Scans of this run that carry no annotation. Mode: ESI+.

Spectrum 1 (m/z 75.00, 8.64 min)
**large, 50-100%** 59.049
**medium, 15-50%** 61.028	69.042
**small, 0-15%** 53.000	55.018	56.045	58.035	60.048	60.081	65.038	67.054	70.061	71.055	72.079

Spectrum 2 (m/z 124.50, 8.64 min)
**large, 50-100%** 58.065	118.087
**medium, 15-50%** 59.049	59.072
**small, 0-15%** 55.055	65.039	70.064	72.081	73.063	77.038	84.082	108.077	114.091	119.092

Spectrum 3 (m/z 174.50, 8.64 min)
**large, 50-100%** 149.021	162.111
**medium, 15-50%** 67.053	106.066	107.084	133.064	134.059	135.043	141.067	157.091	160.099	162.055	163.037	163.121

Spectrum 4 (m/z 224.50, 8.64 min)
**large, 50-100%** 120.081	149.023	205.159	220.180
**medium, 15-50%** 77.038	91.052	93.068	103.054	129.069	145.101	165.057	177.052	184.108	219.175

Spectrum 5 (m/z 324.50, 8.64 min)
**large, 50-100%** 120.081
**medium, 15-50%** 89.060	133.086	177.112	313.156	318.196
**small, 0-15%** 73.029	121.085	155.099	166.086	301.144	314.159	318.700	319.201

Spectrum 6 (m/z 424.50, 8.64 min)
**large, 50-100%** 133.086	399.259	421.244
**medium, 15-50%** 89.058	147.065	177.110	341.019	373.089	400.259	403.173	409.198	410.141	413.248	415.247

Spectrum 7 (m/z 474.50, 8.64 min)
**large, 50-100%** 133.087	341.020	429.088	445.122	457.267	459.283	465.781
**medium, 15-50%** 89.060	177.113	435.257	446.125	457.769	461.300	466.286

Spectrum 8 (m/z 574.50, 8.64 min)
**large, 50-100%** 564.360	572.358
**medium, 15-50%** 133.086	177.092	543.295	547.336	548.336	560.324	562.332	563.362	565.363	565.719	569.314	572.864

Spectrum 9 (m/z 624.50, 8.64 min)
**large, 50-100%** 591.358	608.385
**medium, 15-50%** 133.086	592.363	609.390	613.345
**small, 0-15%** 89.060	177.112	355.074	587.323	604.354	610.182	610.390	614.347

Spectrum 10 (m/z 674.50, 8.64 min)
**large, 50-100%** 635.385	652.409	653.413
**medium, 15-50%** 133.086	177.112	636.389	654.416	657.368	669.309
**small, 0-15%** 89.060	655.758	658.371	670.311	671.315

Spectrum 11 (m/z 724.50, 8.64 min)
**large, 50-100%** 713.336
**medium, 15-50%** 714.340	715.339	719.405	720.411
**small, 0-15%** 133.087	177.113	706.398	710.444	714.441	716.329	717.337	721.404

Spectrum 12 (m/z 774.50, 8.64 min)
**large, 50-100%** 757.364
**medium, 15-50%** 758.370	759.367
**small, 0-15%** 760.366	761.478	761.815	764.455	766.802	767.143	767.475

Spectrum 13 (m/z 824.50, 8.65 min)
**large, 50-100%** 794.506	801.384	802.448	803.833	804.162	804.493	807.487	808.498	821.503
**medium, 15-50%** 798.830	805.496	809.490	816.486	817.472

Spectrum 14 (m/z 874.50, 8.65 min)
**large, 50-100%** 841.180	850.532	864.416	865.412	872.538	872.873
**medium, 15-50%** 840.849	841.521	853.845	856.509	858.509	863.526	864.025	866.480

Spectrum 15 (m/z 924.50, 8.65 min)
**large, 50-100%** 904.474	905.503	914.891	915.221	915.556
**medium, 15-50%** 907.449	909.899	910.220	911.531	913.540	914.537	919.553	920.469	921.449

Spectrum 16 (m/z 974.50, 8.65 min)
**large, 50-100%** 951.476
**medium, 15-50%** 951.911	952.252	952.491	952.571	952.910	953.470	956.566	957.551	958.023	958.534	959.566	966.399	971.562

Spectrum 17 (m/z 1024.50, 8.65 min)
**large, 50-100%** 1015.406	1016.407
**medium, 15-50%** 1002.607	1013.568	1014.595	1017.403
**small, 0-15%** 1001.075	1004.268	1008.576	1010.206	1013.066	1014.081	1017.926	1021.571

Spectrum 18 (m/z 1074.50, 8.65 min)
**large, 50-100%** 1050.473	1051.478
**medium, 15-50%** 1052.495	1053.344	1054.376	1054.617	1055.596	1058.409	1059.400	1068.637	1070.632
**small, 0-15%** 1069.620	1071.617	1072.465

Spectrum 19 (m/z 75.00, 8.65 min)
**large, 50-100%** 59.049
**medium, 15-50%** 69.044
**small, 0-15%** 51.023	53.002	53.041	58.065	60.046	60.079	61.031	70.063	72.081

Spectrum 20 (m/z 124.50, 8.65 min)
**large, 50-100%** 58.065	118.085
**medium, 15-50%** 59.049	73.063
**small, 0-15%** 59.072	65.038	72.079	77.037	81.068	84.078	93.062	108.076	109.070	121.028

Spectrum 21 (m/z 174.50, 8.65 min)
**large, 50-100%** 77.038	79.056	91.055	93.059	118.085	133.065	134.060	135.045	149.025	162.112	163.117
**medium, 15-50%** 105.072	128.060	163.041

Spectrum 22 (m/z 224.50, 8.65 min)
**large, 50-100%** 149.024	159.068	205.160
**medium, 15-50%** 77.038	93.068	120.083	165.055	173.082	177.054	203.147	206.160	217.106	219.175	220.184

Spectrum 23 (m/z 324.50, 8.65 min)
**large, 50-100%** 120.080	133.086
**medium, 15-50%** 89.060	177.111	313.153	318.198	318.698
**small, 0-15%** 121.084	166.087	199.126	221.139	267.144	314.159	315.136

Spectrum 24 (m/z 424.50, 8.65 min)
**large, 50-100%** 133.086	399.255	415.260
**medium, 15-50%** 89.060	283.174	295.105	371.224	400.254	405.180	406.262	409.192	413.233	416.254	421.239

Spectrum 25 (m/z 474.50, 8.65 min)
**large, 50-100%** 89.061	133.086	341.019	429.094	445.126	457.267
**medium, 15-50%** 147.067	177.115	446.124	451.206	455.245	459.290	460.289	465.782

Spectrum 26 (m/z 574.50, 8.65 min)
**large, 50-100%** 564.355
**medium, 15-50%** 133.086	177.090	543.301	547.328	560.326	561.335	562.349	565.362	566.355	569.318	570.346	572.361	572.864

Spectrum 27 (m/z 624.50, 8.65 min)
**large, 50-100%** 591.362	608.386
**medium, 15-50%** 133.086	604.365	609.390	610.393	613.342
**small, 0-15%** 89.059	177.113	587.325	592.363	605.353	610.185	614.345

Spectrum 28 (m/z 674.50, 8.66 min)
**large, 50-100%** 635.384	652.410	653.414
**medium, 15-50%** 133.086	636.390	654.417	657.368	658.369	669.308
**small, 0-15%** 89.059	177.112	637.389	659.376	670.309

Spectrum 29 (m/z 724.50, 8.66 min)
**large, 50-100%** 713.337	719.409
**medium, 15-50%** 714.344	715.337	720.416
**small, 0-15%** 89.060	133.086	177.113	705.418	710.441	714.439	716.336	721.415	722.430

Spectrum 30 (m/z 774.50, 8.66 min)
**large, 50-100%** 757.361
**medium, 15-50%** 758.366	759.366
**small, 0-15%** 760.368	764.461	767.136

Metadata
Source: Homo sapiens
Mass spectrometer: TripleTOF 5600+
Material: serum
Method: SWATH positive mode
Clinical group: NASH with hepatocellular carcinoma
Study: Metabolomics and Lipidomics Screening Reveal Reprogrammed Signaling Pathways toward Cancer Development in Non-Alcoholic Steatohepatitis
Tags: NASH, HCC, Cancer, Metabolomics
Accession: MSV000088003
